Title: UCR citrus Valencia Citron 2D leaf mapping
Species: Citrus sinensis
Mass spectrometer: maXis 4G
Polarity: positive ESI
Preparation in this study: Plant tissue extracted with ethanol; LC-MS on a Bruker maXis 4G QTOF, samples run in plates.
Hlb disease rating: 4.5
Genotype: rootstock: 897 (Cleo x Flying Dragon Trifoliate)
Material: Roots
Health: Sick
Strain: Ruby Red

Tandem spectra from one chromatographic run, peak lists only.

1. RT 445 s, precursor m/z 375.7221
| m/z | rel. int. |
|---|---|
| 323.1889 | 100 |
| 314.1832 | 49 |
| 323.6885 | 38 |
| 314.6843 | 27 |
| 281.1597 | 26 |
| 332.1899 | 20 |
| 195.0590 | 18 |
| 272.1528 | 16 |
| 252.1363 | 12 |
| 147.1155 | 12 |

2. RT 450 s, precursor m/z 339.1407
| m/z | rel. int. |
|---|---|
| 337.1050 | 100 |
| 218.0770 | 20 |
| 312.3209 | 12 |
| 315.0912 | 12 |
| 195.0508 | 12 |
| 334.0832 | 10 |
| 239.0745 | 9 |
| 307.1967 | 9 |
| 264.0479 | 8 |
| 316.0677 | 8 |

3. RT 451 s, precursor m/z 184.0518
| m/z | rel. int. |
|---|---|
| 170.0405 | 100 |
| 161.0345 | 45 |
| 179.0457 | 40 |
| 159.9672 | 23 |
| 140.8182 | 15 |
| 162.0487 | 14 |
| 173.0551 | 13 |
| 180.0458 | 11 |
| 171.0396 | 10 |
| 101.9501 | 9 |

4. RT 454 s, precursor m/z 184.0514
| m/z | rel. int. |
|---|---|
| 170.0420 | 100 |
| 179.0451 | 83 |
| 159.9686 | 44 |
| 161.0394 | 34 |
| 152.0305 | 28 |
| 178.0453 | 24 |
| 182.0535 | 21 |
| 97.9694 | 20 |
| 152.1629 | 19 |
| 184.0512 | 18 |

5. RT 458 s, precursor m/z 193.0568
| m/z | rel. int. |
|---|---|
| 161.0376 | 100 |
| 170.0436 | 71 |
| 193.0587 | 32 |
| 182.0496 | 27 |
| 178.0703 | 26 |
| 185.0543 | 24 |
| 152.1377 | 21 |
| 152.0302 | 20 |
| 179.0435 | 20 |
| 188.0475 | 16 |

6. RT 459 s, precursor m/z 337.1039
| m/z | rel. int. |
|---|---|
| 337.1057 | 100 |
| 229.0885 | 12 |
| 271.9149 | 10 |
| 306.1814 | 10 |
| 248.0461 | 8 |
| 189.0900 | 8 |
| 257.0851 | 8 |
| 282.9221 | 8 |
| 294.0409 | 8 |
| 294.9117 | 8 |

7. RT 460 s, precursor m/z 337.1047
| m/z | rel. int. |
|---|---|
| 337.1047 | 100 |
| 285.0354 | 16 |
| 308.9003 | 13 |
| 312.9243 | 11 |
| 252.9024 | 10 |
| 227.0766 | 9 |
| 144.8501 | 9 |
| 272.0691 | 9 |
| 283.1011 | 9 |
| 107.0872 | 9 |

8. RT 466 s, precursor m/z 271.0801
| m/z | rel. int. |
|---|---|
| 271.0808 | 100 |
| 262.0781 | 31 |
| 168.0468 | 9 |
| 133.1356 | 7 |
| 210.0718 | 7 |
| 263.0717 | 7 |
| 189.0533 | 7 |
| 242.7481 | 6 |
| 261.2073 | 6 |
| 223.0276 | 5 |

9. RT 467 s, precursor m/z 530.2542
| m/z | rel. int. |
|---|---|
| 485.1966 | 100 |
| 189.0542 | 82 |
| 486.1978 | 30 |
| 283.1324 | 23 |
| 203.0694 | 19 |
| 530.2531 | 12 |
| 131.0490 | 11 |
| 255.1009 | 10 |
| 229.0840 | 9 |
| 190.0580 | 7 |

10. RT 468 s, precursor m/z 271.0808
| m/z | rel. int. |
|---|---|
| 271.0798 | 100 |
| 262.0746 | 36 |
| 210.0680 | 11 |
| 211.0772 | 7 |
| 183.0786 | 6 |
| 150.0269 | 6 |
| 155.0833 | 5 |
| 159.1271 | 5 |
| 225.0867 | 4 |
| 197.0995 | 4 |

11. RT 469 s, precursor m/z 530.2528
| m/z | rel. int. |
|---|---|
| 189.0537 | 100 |
| 485.1959 | 95 |
| 203.0687 | 40 |
| 486.2011 | 34 |
| 283.1324 | 22 |
| 530.2543 | 20 |
| 255.1024 | 20 |
| 190.0566 | 11 |
| 131.0480 | 10 |
| 377.1056 | 9 |

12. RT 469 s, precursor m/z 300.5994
| m/z | rel. int. |
|---|---|
| 289.0919 | 100 |
| 280.0819 | 54 |
| 271.0803 | 39 |
| 262.0759 | 33 |
| 165.0668 | 9 |
| 168.0531 | 7 |
| 182.0682 | 6 |
| 211.0722 | 6 |
| 225.0895 | 6 |
| 175.0419 | 4 |

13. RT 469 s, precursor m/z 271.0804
| m/z | rel. int. |
|---|---|
| 262.0771 | 100 |
| 190.9642 | 63 |
| 267.0797 | 51 |
| 103.9927 | 40 |
| 269.0356 | 40 |
| 208.9423 | 33 |
| 258.0845 | 31 |
| 131.0482 | 29 |
| 193.0635 | 28 |
| 211.1304 | 28 |

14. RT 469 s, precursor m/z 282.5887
| m/z | rel. int. |
|---|---|
| 271.0815 | 100 |
| 280.0863 | 24 |
| 262.0752 | 17 |
| 281.0869 | 11 |
| 185.0581 | 7 |
| 177.0459 | 7 |
| 271.0354 | 6 |
| 268.2761 | 5 |
| 242.0441 | 4 |
| 275.0196 | 4 |

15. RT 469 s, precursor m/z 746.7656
| m/z | rel. int. |
|---|---|
| 507.1775 | 100 |
| 504.1711 | 65 |
| 504.6687 | 56 |
| 271.0804 | 51 |
| 280.0858 | 47 |
| 746.7674 | 41 |
| 383.1215 | 26 |
| 392.1263 | 23 |
| 262.0778 | 19 |
| 505.1689 | 16 |

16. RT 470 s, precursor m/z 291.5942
| m/z | rel. int. |
|---|---|
| 289.0924 | 100 |
| 251.0647 | 22 |
| 269.9243 | 17 |
| 168.0422 | 17 |
| 121.1011 | 16 |
| 256.9870 | 15 |
| 253.0804 | 12 |
| 268.2651 | 12 |
| 211.0838 | 12 |
| 225.0863 | 10 |

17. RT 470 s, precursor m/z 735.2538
| m/z | rel. int. |
|---|---|
| 507.1767 | 100 |
| 508.1818 | 38 |
| 265.0814 | 21 |
| 504.1833 | 4 |
| 509.1827 | 4 |
| 271.0768 | 4 |
| 507.0592 | 4 |
| 258.0802 | 3 |
| 495.3451 | 3 |
| 596.5196 | 3 |

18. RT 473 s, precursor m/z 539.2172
| m/z | rel. int. |
|---|---|
| 272.0543 | 100 |
| 539.2164 | 47 |
| 244.0613 | 45 |
| 250.1582 | 22 |
| 523.2208 | 21 |
| 273.0578 | 16 |
| 274.0706 | 16 |
| 245.0633 | 14 |
| 521.2097 | 11 |
| 252.1754 | 9 |

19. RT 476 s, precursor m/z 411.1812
| m/z | rel. int. |
|---|---|
| 309.1116 | 100 |
| 327.1228 | 94 |
| 411.1819 | 48 |
| 405.1217 | 39 |
| 328.1232 | 28 |
| 387.1149 | 22 |
| 177.0452 | 19 |
| 345.2365 | 17 |
| 310.1172 | 14 |
| 255.0691 | 14 |

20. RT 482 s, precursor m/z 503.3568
| m/z | rel. int. |
|---|---|
| 379.2144 | 100 |
| 163.1466 | 53 |
| 203.1793 | 46 |
| 195.0532 | 45 |
| 177.0433 | 30 |
| 380.2186 | 24 |
| 147.1161 | 20 |
| 279.1114 | 18 |
| 235.0847 | 18 |
| 107.0848 | 17 |

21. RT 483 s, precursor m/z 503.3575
| m/z | rel. int. |
|---|---|
| 379.2159 | 100 |
| 163.1467 | 41 |
| 195.0525 | 40 |
| 177.0430 | 38 |
| 203.1784 | 34 |
| 235.0836 | 28 |
| 361.2048 | 24 |
| 380.2180 | 20 |
| 265.0820 | 20 |
| 159.0327 | 20 |

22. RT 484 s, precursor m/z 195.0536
| m/z | rel. int. |
|---|---|
| 170.0412 | 100 |
| 161.0373 | 77 |
| 193.0581 | 34 |
| 179.0491 | 25 |
| 142.0473 | 24 |
| 152.0303 | 24 |
| 143.9744 | 13 |
| 170.2061 | 13 |
| 138.1782 | 12 |
| 180.0469 | 11 |

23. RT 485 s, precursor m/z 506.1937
| m/z | rel. int. |
|---|---|
| 506.1963 | 100 |
| 265.0837 | 32 |
| 266.1552 | 18 |
| 266.0879 | 4 |
| 238.1569 | 4 |
| 268.1706 | 3 |
| 282.1107 | 3 |
| 340.0835 | 3 |
| 267.1534 | 2 |
| 248.1488 | 2 |

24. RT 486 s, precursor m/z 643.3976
| m/z | rel. int. |
|---|---|
| 345.2391 | 100 |
| 321.1467 | 70 |
| 346.2423 | 20 |
| 125.0568 | 19 |
| 349.1394 | 18 |
| 243.1708 | 16 |
| 322.1497 | 14 |
| 81.0303 | 7 |
| 163.1468 | 6 |
| 244.1736 | 6 |

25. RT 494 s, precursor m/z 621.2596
| m/z | rel. int. |
|---|---|
| 321.1443 | 100 |
| 621.2578 | 67 |
| 338.1011 | 47 |
| 322.1504 | 24 |
| 340.1159 | 20 |
| 310.1043 | 15 |
| 420.1431 | 14 |
| 252.1362 | 10 |
| 310.0659 | 9 |
| 266.1535 | 9 |

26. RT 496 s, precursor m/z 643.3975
| m/z | rel. int. |
|---|---|
| 345.2387 | 100 |
| 243.1711 | 45 |
| 346.2411 | 32 |
| 321.1469 | 24 |
| 244.1746 | 15 |
| 81.0309 | 13 |
| 349.1416 | 13 |
| 343.2232 | 11 |
| 183.0978 | 8 |
| 345.1916 | 8 |

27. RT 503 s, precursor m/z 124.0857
| m/z | rel. int. |
|---|---|
| 84.9604 | 100 |
| 96.0782 | 43 |

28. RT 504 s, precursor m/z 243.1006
| m/z | rel. int. |
|---|---|
| 243.0986 | 100 |
| 189.0541 | 45 |
| 131.0487 | 34 |
| 201.0556 | 26 |
| 159.0356 | 17 |
| 147.0408 | 15 |
| 81.0669 | 13 |
| 161.8069 | 11 |
| 173.0567 | 11 |
| 186.0961 | 11 |

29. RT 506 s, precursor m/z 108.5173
| m/z | rel. int. |
|---|---|
| 98.5135 | 100 |
| 89.5003 | 10 |
| 90.9469 | 6 |

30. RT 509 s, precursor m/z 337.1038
| m/z | rel. int. |
|---|---|
| 337.1029 | 100 |
| 195.0563 | 16 |
| 326.0995 | 15 |
| 308.8982 | 12 |
| 178.0162 | 12 |
| 198.0573 | 12 |
| 222.9536 | 10 |
| 199.0346 | 9 |
| 300.8965 | 9 |
| 285.0420 | 9 |

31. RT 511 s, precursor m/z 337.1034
| m/z | rel. int. |
|---|---|
| 337.1059 | 100 |
| 229.0779 | 18 |
| 212.0336 | 14 |
| 160.0900 | 12 |
| 188.0312 | 11 |
| 274.8851 | 10 |
| 80.9469 | 10 |
| 245.0049 | 10 |
| 305.1989 | 10 |
| 312.8935 | 8 |

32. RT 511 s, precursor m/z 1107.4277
| m/z | rel. int. |
|---|---|
| 554.2166 | 100 |
| 555.2214 | 36 |
| 338.1035 | 11 |
| 556.2194 | 8 |
| 310.1054 | 3 |
| 339.0982 | 2 |
| 553.2372 | 2 |
| 555.1082 | 1 |

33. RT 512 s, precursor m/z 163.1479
| m/z | rel. int. |
|---|---|
| 163.1456 | 100 |
| 161.0326 | 20 |
| 101.9510 | 13 |
| 161.2024 | 12 |
| 120.0856 | 11 |
| 83.0850 | 11 |
| 160.9966 | 10 |
| 93.0697 | 9 |
| 125.0401 | 9 |
| 145.9510 | 9 |

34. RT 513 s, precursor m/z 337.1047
| m/z | rel. int. |
|---|---|
| 337.1034 | 100 |
| 229.0830 | 23 |
| 297.9018 | 17 |
| 335.1710 | 16 |
| 278.9194 | 14 |
| 171.0883 | 13 |
| 294.9000 | 13 |
| 149.0236 | 13 |
| 244.2393 | 12 |
| 308.2013 | 11 |

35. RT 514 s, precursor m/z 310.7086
| m/z | rel. int. |
|---|---|
| 296.6977 | 100 |
| 287.6927 | 32 |
| 297.1993 | 29 |
| 275.0738 | 15 |
| 299.2041 | 13 |
| 251.0661 | 10 |
| 308.2061 | 10 |
| 308.7157 | 8 |
| 269.0725 | 7 |
| 199.0671 | 7 |

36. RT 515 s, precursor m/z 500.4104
| m/z | rel. int. |
|---|---|
| 500.4110 | 100 |
| 325.2975 | 13 |
| 442.3703 | 11 |
| 229.0869 | 10 |
| 149.1291 | 9 |
| 413.8411 | 9 |
| 229.1965 | 9 |
| 412.2846 | 9 |
| 184.9812 | 8 |
| 220.0431 | 8 |

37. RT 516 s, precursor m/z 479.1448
| m/z | rel. int. |
|---|---|
| 251.0674 | 100 |
| 269.0788 | 57 |
| 395.7563 | 16 |
| 337.2102 | 13 |
| 252.0681 | 12 |
| 388.3282 | 10 |
| 414.8241 | 8 |
| 191.0654 | 8 |
| 191.1785 | 8 |
| 292.0881 | 8 |

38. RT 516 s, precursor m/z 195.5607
| m/z | rel. int. |
|---|---|
| 170.0404 | 100 |
| 179.0475 | 47 |
| 193.0570 | 46 |
| 161.0366 | 45 |
| 152.0315 | 40 |
| 184.0498 | 24 |
| 174.9743 | 21 |
| 129.0647 | 17 |
| 135.0433 | 14 |
| 133.0398 | 12 |

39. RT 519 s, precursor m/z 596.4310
| m/z | rel. int. |
|---|---|
| 596.4271 | 100 |
| 537.3940 | 29 |
| 538.4001 | 12 |
| 493.3286 | 9 |
| 83.0473 | 8 |
| 147.1178 | 5 |
| 142.0847 | 4 |
| 100.0729 | 4 |
| 347.2276 | 4 |
| 319.2356 | 4 |

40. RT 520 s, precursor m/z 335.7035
| m/z | rel. int. |
|---|---|
| 159.1137 | 100 |
| 308.9087 | 100 |
| 295.9226 | 83 |
| 195.0521 | 77 |
| 227.0991 | 77 |
| 137.1377 | 75 |
| 189.0585 | 75 |
| 272.1337 | 75 |
| 305.1728 | 75 |
| 121.1024 | 73 |

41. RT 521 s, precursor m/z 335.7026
| m/z | rel. int. |
|---|---|
| 145.0937 | 100 |
| 177.0444 | 98 |
| 95.0840 | 96 |
| 175.1481 | 89 |
| 161.1346 | 85 |
| 319.3084 | 76 |
| 297.1829 | 74 |
| 198.1391 | 70 |
| 277.0676 | 70 |
| 315.1683 | 70 |

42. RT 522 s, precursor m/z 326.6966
| m/z | rel. int. |
|---|---|
| 306.1833 | 100 |
| 315.1862 | 100 |
| 195.0560 | 75 |
| 159.0320 | 55 |
| 306.6863 | 47 |
| 147.1154 | 44 |
| 261.1012 | 40 |
| 279.1609 | 40 |
| 285.1104 | 36 |
| 239.0717 | 34 |

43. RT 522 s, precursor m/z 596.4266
| m/z | rel. int. |
|---|---|
| 596.4269 | 100 |
| 537.3949 | 31 |
| 493.3257 | 12 |
| 538.3953 | 9 |
| 494.3256 | 7 |
| 83.0482 | 6 |
| 573.2999 | 6 |
| 363.2672 | 5 |
| 133.1002 | 4 |
| 319.2426 | 4 |

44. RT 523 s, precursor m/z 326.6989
| m/z | rel. int. |
|---|---|
| 195.0524 | 100 |
| 306.1840 | 96 |
| 315.1882 | 82 |
| 177.0438 | 66 |
| 147.1162 | 64 |
| 306.6855 | 62 |
| 273.1628 | 45 |
| 279.1687 | 41 |
| 264.1562 | 40 |
| 271.0929 | 27 |

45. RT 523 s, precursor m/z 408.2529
| m/z | rel. int. |
|---|---|
| 408.2553 | 100 |
| 246.1110 | 69 |
| 187.0738 | 16 |
| 147.0675 | 13 |
| 230.1176 | 11 |
| 173.0944 | 8 |
| 340.1910 | 5 |
| 121.0313 | 5 |
| 243.1716 | 5 |
| 387.7042 | 5 |

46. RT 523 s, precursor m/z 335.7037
| m/z | rel. int. |
|---|---|
| 192.9964 | 100 |
| 213.0367 | 97 |
| 227.1756 | 97 |
| 133.0989 | 89 |
| 312.9287 | 86 |
| 326.1944 | 86 |
| 304.1315 | 83 |
| 193.0245 | 77 |
| 233.0732 | 77 |
| 256.1362 | 77 |

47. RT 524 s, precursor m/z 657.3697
| m/z | rel. int. |
|---|---|
| 657.3679 | 100 |
| 595.3980 | 43 |
| 527.3040 | 26 |
| 557.3124 | 24 |
| 611.3558 | 24 |
| 509.2933 | 24 |
| 145.1032 | 19 |
| 629.3675 | 18 |
| 539.3041 | 15 |
| 596.4122 | 15 |

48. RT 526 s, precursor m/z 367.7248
| m/z | rel. int. |
|---|---|
| 306.1841 | 100 |
| 195.0524 | 91 |
| 315.1892 | 69 |
| 177.0414 | 60 |
| 264.1543 | 44 |
| 273.1635 | 42 |
| 237.1291 | 34 |
| 306.6865 | 31 |
| 324.1937 | 29 |
| 159.1187 | 29 |

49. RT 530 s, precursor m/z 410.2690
| m/z | rel. int. |
|---|---|
| 410.2681 | 100 |
| 121.0273 | 56 |
| 180.0648 | 25 |
| 122.0310 | 5 |
| 342.2112 | 5 |
| 164.0741 | 3 |
| 181.0649 | 3 |
| 189.0933 | 2 |
| 248.1242 | 2 |
| 136.0742 | 2 |

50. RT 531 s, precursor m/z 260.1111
| m/z | rel. int. |
|---|---|
| 229.0501 | 100 |
| 227.0695 | 73 |
| 249.1039 | 71 |
| 201.0540 | 57 |
| 258.1093 | 45 |
| 217.0464 | 43 |
| 219.0816 | 43 |
| 205.0483 | 42 |
| 189.0488 | 37 |
| 213.0498 | 34 |

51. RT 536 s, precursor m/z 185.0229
| m/z | rel. int. |
|---|---|
| 170.0437 | 100 |
| 179.0503 | 86 |
| 161.0318 | 48 |
| 95.0132 | 26 |
| 164.0427 | 26 |
| 163.9621 | 24 |
| 114.9550 | 23 |
| 84.9561 | 22 |
| 143.9969 | 22 |
| 117.9835 | 21 |

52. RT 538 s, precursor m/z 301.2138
| m/z | rel. int. |
|---|---|
| 301.2180 | 100 |
| 175.0398 | 44 |
| 231.0924 | 40 |
| 290.0829 | 23 |
| 279.2311 | 19 |
| 81.0677 | 17 |
| 193.0623 | 15 |
| 265.1073 | 13 |
| 230.0930 | 11 |
| 290.1312 | 11 |

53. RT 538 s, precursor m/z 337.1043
| m/z | rel. int. |
|---|---|
| 337.1053 | 100 |
| 308.9058 | 14 |
| 335.1899 | 13 |
| 265.0916 | 12 |
| 95.0858 | 11 |
| 189.0031 | 11 |
| 157.0979 | 10 |
| 303.1889 | 10 |
| 162.1390 | 9 |
| 311.8698 | 8 |

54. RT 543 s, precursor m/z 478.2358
| m/z | rel. int. |
|---|---|
| 250.1592 | 100 |
| 478.2375 | 94 |
| 251.0670 | 35 |
| 251.1635 | 21 |
| 235.1329 | 13 |
| 269.0724 | 12 |
| 234.1225 | 10 |
| 316.2106 | 9 |
| 422.1721 | 9 |
| 423.1752 | 8 |

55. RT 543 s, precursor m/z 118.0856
| m/z | rel. int. |
|---|---|
| 118.0856 | 100 |
| 105.9782 | 8 |

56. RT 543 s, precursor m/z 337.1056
| m/z | rel. int. |
|---|---|
| 337.1035 | 100 |
| 335.2190 | 13 |
| 315.0926 | 12 |
| 326.9165 | 10 |
| 198.1024 | 10 |
| 321.3297 | 10 |
| 294.9110 | 9 |
| 177.0109 | 9 |
| 283.1237 | 9 |
| 177.0448 | 8 |

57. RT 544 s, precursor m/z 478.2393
| m/z | rel. int. |
|---|---|
| 250.1593 | 100 |
| 478.2401 | 89 |
| 251.0672 | 65 |
| 269.0779 | 20 |
| 235.1367 | 19 |
| 316.2069 | 18 |
| 422.1721 | 15 |
| 251.1640 | 15 |
| 423.1745 | 10 |
| 319.1399 | 9 |

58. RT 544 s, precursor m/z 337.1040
| m/z | rel. int. |
|---|---|
| 337.1049 | 100 |
| 308.9126 | 12 |
| 159.0307 | 10 |
| 224.8839 | 8 |
| 309.8833 | 8 |
| 318.9020 | 8 |
| 176.9960 | 7 |
| 229.0813 | 7 |
| 316.8697 | 7 |
| 189.1617 | 7 |

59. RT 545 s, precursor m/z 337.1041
| m/z | rel. int. |
|---|---|
| 337.1042 | 100 |
| 212.9188 | 18 |
| 203.1803 | 13 |
| 303.1624 | 12 |
| 326.9214 | 11 |
| 270.8739 | 11 |
| 149.1200 | 10 |
| 171.0628 | 10 |
| 132.9647 | 8 |
| 278.9044 | 8 |

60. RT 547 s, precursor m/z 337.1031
| m/z | rel. int. |
|---|---|
| 337.1026 | 100 |
| 177.1218 | 14 |
| 228.7401 | 13 |
| 267.9085 | 10 |
| 252.1550 | 9 |
| 316.1465 | 9 |
| 211.0764 | 9 |
| 159.0536 | 8 |
| 258.9300 | 8 |
| 229.0801 | 7 |

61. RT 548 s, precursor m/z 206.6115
| m/z | rel. int. |
|---|---|
| 204.1089 | 100 |
| 195.1023 | 27 |
| 143.9969 | 22 |
| 186.0976 | 14 |
| 172.1023 | 13 |
| 121.1006 | 12 |
| 141.9960 | 11 |
| 81.0688 | 11 |
| 164.1070 | 11 |
| 182.0492 | 11 |

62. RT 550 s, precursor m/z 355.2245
| m/z | rel. int. |
|---|---|
| 355.2278 | 100 |
| 349.0543 | 34 |
| 353.2612 | 24 |
| 323.1737 | 17 |
| 205.1489 | 14 |
| 300.9847 | 14 |
| 286.1720 | 13 |
| 296.2685 | 12 |
| 242.1017 | 11 |
| 278.9160 | 11 |

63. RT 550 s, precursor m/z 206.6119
| m/z | rel. int. |
|---|---|
| 204.1080 | 100 |
| 166.0075 | 15 |
| 145.1041 | 15 |
| 184.0461 | 15 |
| 204.0759 | 15 |
| 149.0230 | 14 |
| 203.1222 | 14 |
| 148.1231 | 13 |
| 164.0384 | 13 |
| 187.1033 | 13 |

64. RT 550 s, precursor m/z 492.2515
| m/z | rel. int. |
|---|---|
| 250.1584 | 100 |
| 251.1604 | 17 |
| 252.1745 | 16 |
| 235.1311 | 16 |
| 234.1263 | 15 |
| 196.1101 | 12 |
| 265.0859 | 7 |
| 253.1730 | 7 |
| 220.1099 | 6 |
| 194.1029 | 6 |

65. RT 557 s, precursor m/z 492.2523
| m/z | rel. int. |
|---|---|
| 250.1584 | 100 |
| 251.1617 | 37 |
| 220.1108 | 17 |
| 312.1314 | 12 |
| 264.1371 | 12 |
| 235.1332 | 10 |
| 313.1421 | 10 |
| 468.1974 | 10 |
| 417.1253 | 10 |
| 340.1088 | 9 |

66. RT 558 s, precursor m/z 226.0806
| m/z | rel. int. |
|---|---|
| 175.0367 | 100 |
| 213.0570 | 28 |
| 212.0694 | 28 |
| 214.0613 | 26 |
| 203.1355 | 25 |
| 165.0739 | 23 |
| 162.0072 | 21 |
| 147.0370 | 17 |
| 173.0569 | 17 |
| 162.0300 | 14 |

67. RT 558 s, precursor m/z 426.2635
| m/z | rel. int. |
|---|---|
| 313.1423 | 100 |
| 381.2041 | 55 |
| 257.0800 | 20 |
| 314.1437 | 20 |
| 382.2094 | 9 |
| 271.0967 | 9 |
| 215.0365 | 8 |
| 241.2139 | 7 |
| 229.0505 | 6 |
| 229.0856 | 6 |

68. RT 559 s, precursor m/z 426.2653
| m/z | rel. int. |
|---|---|
| 313.1441 | 100 |
| 381.2081 | 57 |
| 314.1463 | 25 |
| 382.2103 | 19 |
| 257.0835 | 17 |
| 271.0919 | 10 |
| 259.0955 | 9 |
| 229.0515 | 9 |
| 229.0812 | 8 |
| 241.2140 | 6 |

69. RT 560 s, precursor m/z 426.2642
| m/z | rel. int. |
|---|---|
| 313.1423 | 100 |
| 381.2031 | 62 |
| 314.1446 | 37 |
| 271.0952 | 29 |
| 241.2105 | 26 |
| 257.0771 | 14 |
| 272.0976 | 10 |
| 288.9309 | 10 |
| 202.1037 | 10 |
| 382.2049 | 10 |

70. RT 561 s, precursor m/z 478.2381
| m/z | rel. int. |
|---|---|
| 250.1586 | 100 |
| 478.2398 | 39 |
| 251.1631 | 25 |
| 234.1275 | 20 |
| 251.0677 | 16 |
| 235.1343 | 15 |
| 220.1124 | 13 |
| 316.2036 | 12 |
| 422.1751 | 7 |
| 356.1219 | 6 |

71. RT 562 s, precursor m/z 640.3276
| m/z | rel. int. |
|---|---|
| 166.0513 | 100 |
| 640.3287 | 100 |
| 203.0680 | 82 |
| 396.2504 | 62 |
| 397.2484 | 32 |
| 150.0553 | 24 |
| 596.4037 | 19 |
| 175.0385 | 13 |
| 591.2914 | 13 |
| 163.1434 | 12 |

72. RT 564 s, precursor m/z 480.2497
| m/z | rel. int. |
|---|---|
| 252.1743 | 100 |
| 196.1114 | 51 |
| 251.0653 | 30 |
| 424.1905 | 28 |
| 253.1790 | 22 |
| 250.1597 | 20 |
| 181.0845 | 19 |
| 269.0735 | 19 |
| 283.1729 | 18 |
| 252.0701 | 14 |

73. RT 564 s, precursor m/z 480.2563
| m/z | rel. int. |
|---|---|
| 252.1737 | 100 |
| 251.0667 | 59 |
| 424.1853 | 29 |
| 269.0773 | 22 |
| 196.1107 | 19 |
| 253.1752 | 18 |
| 250.1590 | 16 |
| 229.0882 | 11 |
| 425.1852 | 10 |
| 283.1730 | 9 |

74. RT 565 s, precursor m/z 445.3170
| m/z | rel. int. |
|---|---|
| 241.2142 | 100 |
| 403.1787 | 13 |
| 428.3055 | 12 |
| 358.2628 | 10 |
| 359.1325 | 8 |
| 293.0230 | 8 |
| 332.9198 | 7 |
| 366.2122 | 7 |
| 423.8349 | 7 |
| 253.8496 | 7 |

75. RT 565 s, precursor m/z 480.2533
| m/z | rel. int. |
|---|---|
| 251.0691 | 100 |
| 252.1720 | 41 |
| 253.1738 | 20 |
| 353.2998 | 15 |
| 252.0739 | 15 |
| 382.8868 | 13 |
| 237.1844 | 13 |
| 413.8280 | 11 |
| 467.6514 | 11 |
| 328.6564 | 11 |

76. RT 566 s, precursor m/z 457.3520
| m/z | rel. int. |
|---|---|
| 457.3499 | 100 |
| 137.1336 | 13 |
| 243.2154 | 13 |
| 114.0343 | 9 |
| 135.1123 | 9 |
| 257.9263 | 9 |
| 377.3905 | 8 |
| 454.4008 | 8 |
| 387.8521 | 8 |
| 215.1770 | 8 |

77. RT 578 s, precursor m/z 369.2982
| m/z | rel. int. |
|---|---|
| 369.2971 | 100 |
| 344.8665 | 18 |
| 281.8824 | 17 |
| 254.0952 | 16 |
| 340.2275 | 16 |
| 184.8891 | 15 |
| 313.1135 | 15 |
| 352.3830 | 13 |
| 224.0634 | 12 |
| 247.2401 | 12 |

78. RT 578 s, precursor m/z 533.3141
| m/z | rel. int. |
|---|---|
| 250.1582 | 100 |
| 251.1632 | 16 |
| 235.1341 | 13 |
| 220.1114 | 8 |
| 234.1286 | 6 |
| 445.2579 | 4 |
| 533.3123 | 3 |
| 181.0886 | 3 |
| 446.2734 | 2 |
| 208.1096 | 2 |

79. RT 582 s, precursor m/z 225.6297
| m/z | rel. int. |
|---|---|
| 214.1212 | 100 |
| 205.1187 | 66 |
| 213.0524 | 22 |
| 95.0882 | 18 |
| 192.9131 | 18 |
| 186.9612 | 17 |
| 119.0201 | 14 |
| 175.0363 | 13 |
| 109.1035 | 13 |
| 216.8299 | 13 |

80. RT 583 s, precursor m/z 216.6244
| m/z | rel. int. |
|---|---|
| 214.1200 | 100 |
| 205.1159 | 72 |
| 193.0580 | 45 |
| 196.1175 | 27 |
| 161.0350 | 20 |
| 215.0880 | 19 |
| 133.9328 | 16 |
| 184.0487 | 15 |
| 205.8156 | 15 |
| 124.9901 | 15 |

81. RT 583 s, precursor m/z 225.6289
| m/z | rel. int. |
|---|---|
| 205.1161 | 100 |
| 214.1209 | 42 |
| 196.1091 | 24 |
| 123.1147 | 20 |
| 161.9688 | 16 |
| 128.9870 | 16 |
| 212.0650 | 14 |
| 214.0398 | 13 |
| 187.1126 | 10 |
| 204.9330 | 10 |

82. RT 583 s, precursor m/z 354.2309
| m/z | rel. int. |
|---|---|
| 354.2318 | 100 |
| 196.1130 | 13 |
| 331.3049 | 11 |
| 215.0560 | 8 |
| 285.8772 | 8 |
| 318.2529 | 8 |
| 349.3176 | 8 |
| 165.1085 | 7 |
| 272.0043 | 7 |
| 187.1899 | 6 |

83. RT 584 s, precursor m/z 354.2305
| m/z | rel. int. |
|---|---|
| 354.2288 | 100 |
| 335.2574 | 14 |
| 349.0575 | 12 |
| 311.1534 | 11 |
| 345.1370 | 10 |
| 331.0466 | 9 |
| 331.1208 | 9 |
| 288.9154 | 8 |
| 205.1101 | 8 |
| 275.1569 | 8 |

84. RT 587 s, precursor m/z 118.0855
| m/z | rel. int. |
|---|---|
| 118.0859 | 100 |
| 107.0383 | 12 |

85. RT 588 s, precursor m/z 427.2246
| m/z | rel. int. |
|---|---|
| 427.2258 | 100 |
| 165.0983 | 9 |
| 240.1184 | 9 |
| 84.9612 | 8 |
| 396.4096 | 8 |
| 374.6867 | 8 |
| 369.0672 | 7 |
| 312.8401 | 7 |
| 392.0110 | 7 |
| 398.0208 | 6 |

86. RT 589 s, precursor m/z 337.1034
| m/z | rel. int. |
|---|---|
| 337.1066 | 100 |
| 143.0117 | 15 |
| 308.9056 | 14 |
| 280.1359 | 13 |
| 271.9984 | 10 |
| 308.6780 | 10 |
| 274.8872 | 9 |
| 277.9023 | 9 |
| 231.0749 | 8 |
| 147.1189 | 8 |

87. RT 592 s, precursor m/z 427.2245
| m/z | rel. int. |
|---|---|
| 427.2222 | 100 |
| 381.1981 | 11 |
| 347.3209 | 9 |
| 360.8680 | 8 |
| 371.3958 | 8 |
| 402.1557 | 8 |
| 379.0850 | 7 |
| 196.1182 | 7 |
| 291.0735 | 7 |
| 308.7254 | 7 |

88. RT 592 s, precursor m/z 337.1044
| m/z | rel. int. |
|---|---|
| 337.1023 | 100 |
| 308.9053 | 18 |
| 230.0956 | 9 |
| 317.6762 | 9 |
| 335.1219 | 9 |
| 83.0690 | 7 |
| 276.0906 | 7 |
| 243.9309 | 7 |
| 201.0517 | 6 |
| 241.0776 | 6 |

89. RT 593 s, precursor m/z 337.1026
| m/z | rel. int. |
|---|---|
| 337.1006 | 100 |
| 330.9937 | 12 |
| 313.6927 | 12 |
| 308.9015 | 11 |
| 312.0225 | 11 |
| 270.9203 | 10 |
| 304.1748 | 10 |
| 308.3745 | 10 |
| 203.1720 | 10 |
| 300.9169 | 9 |

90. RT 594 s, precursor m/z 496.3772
| m/z | rel. int. |
|---|---|
| 496.3799 | 100 |
| 109.0968 | 14 |
| 189.1650 | 13 |
| 135.1174 | 12 |
| 303.0605 | 12 |
| 125.0990 | 10 |
| 479.2409 | 9 |
| 121.0937 | 9 |
| 451.9709 | 9 |
| 229.1648 | 9 |

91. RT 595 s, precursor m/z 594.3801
| m/z | rel. int. |
|---|---|
| 594.3813 | 100 |
| 415.7433 | 6 |
| 393.7586 | 5 |
| 533.2615 | 4 |
| 394.2610 | 4 |
| 117.0881 | 4 |
| 467.7994 | 4 |
| 297.7108 | 3 |
| 432.1893 | 3 |
| 461.2311 | 3 |

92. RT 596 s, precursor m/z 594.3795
| m/z | rel. int. |
|---|---|
| 594.3762 | 100 |
| 410.7544 | 7 |
| 523.8392 | 4 |
| 368.2001 | 4 |
| 586.8950 | 4 |
| 288.1635 | 3 |
| 547.8269 | 3 |
| 579.3218 | 3 |
| 354.6742 | 3 |
| 566.4932 | 3 |

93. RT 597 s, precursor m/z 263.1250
| m/z | rel. int. |
|---|---|
| 177.0483 | 100 |
| 168.0438 | 76 |
| 186.0517 | 65 |
| 240.1076 | 62 |
| 231.1007 | 51 |
| 252.1263 | 34 |
| 159.0378 | 33 |
| 177.2137 | 21 |
| 249.1150 | 18 |
| 261.1248 | 17 |

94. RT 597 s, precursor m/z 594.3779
| m/z | rel. int. |
|---|---|
| 594.3828 | 100 |
| 467.2968 | 10 |
| 450.2813 | 9 |
| 328.9293 | 7 |
| 410.7667 | 7 |
| 518.7280 | 6 |
| 493.8313 | 6 |
| 243.1017 | 6 |
| 282.0867 | 6 |
| 427.2235 | 6 |

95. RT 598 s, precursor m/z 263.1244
| m/z | rel. int. |
|---|---|
| 168.0438 | 100 |
| 177.0471 | 66 |
| 240.1108 | 55 |
| 231.0955 | 29 |
| 249.1111 | 29 |
| 222.9620 | 26 |
| 252.1181 | 25 |
| 159.0373 | 18 |
| 231.2042 | 16 |
| 185.1729 | 15 |

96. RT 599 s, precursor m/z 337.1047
| m/z | rel. int. |
|---|---|
| 335.1804 | 100 |
| 337.1042 | 74 |
| 241.2137 | 30 |
| 95.0833 | 21 |
| 244.2986 | 16 |
| 147.1159 | 16 |
| 169.1232 | 15 |
| 172.1685 | 14 |
| 109.0945 | 14 |
| 202.8789 | 13 |

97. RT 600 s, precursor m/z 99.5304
| m/z | rel. int. |
|---|---|
| 86.0004 | 100 |
| 99.5315 | 82 |
| 88.5225 | 79 |
| 97.9858 | 32 |

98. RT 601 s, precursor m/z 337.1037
| m/z | rel. int. |
|---|---|
| 337.1044 | 100 |
| 335.1781 | 74 |
| 261.0694 | 34 |
| 221.0319 | 26 |
| 241.2176 | 20 |
| 331.2112 | 20 |
| 203.0248 | 19 |
| 235.0401 | 15 |
| 229.0936 | 15 |
| 111.0463 | 14 |

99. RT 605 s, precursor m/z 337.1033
| m/z | rel. int. |
|---|---|
| 337.1046 | 100 |
| 331.2194 | 37 |
| 294.2308 | 15 |
| 335.1821 | 13 |
| 241.2189 | 12 |
| 260.9977 | 10 |
| 335.2665 | 10 |
| 95.0703 | 10 |
| 239.0394 | 9 |
| 296.1247 | 9 |

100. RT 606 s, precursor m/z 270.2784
| m/z | rel. int. |
|---|---|
| 228.1382 | 100 |
| 270.2744 | 83 |
| 219.1345 | 48 |
| 237.1595 | 12 |
| 191.1229 | 12 |
| 240.1428 | 11 |
| 210.1207 | 10 |
| 217.1327 | 10 |
| 164.9788 | 9 |
| 164.1073 | 9 |
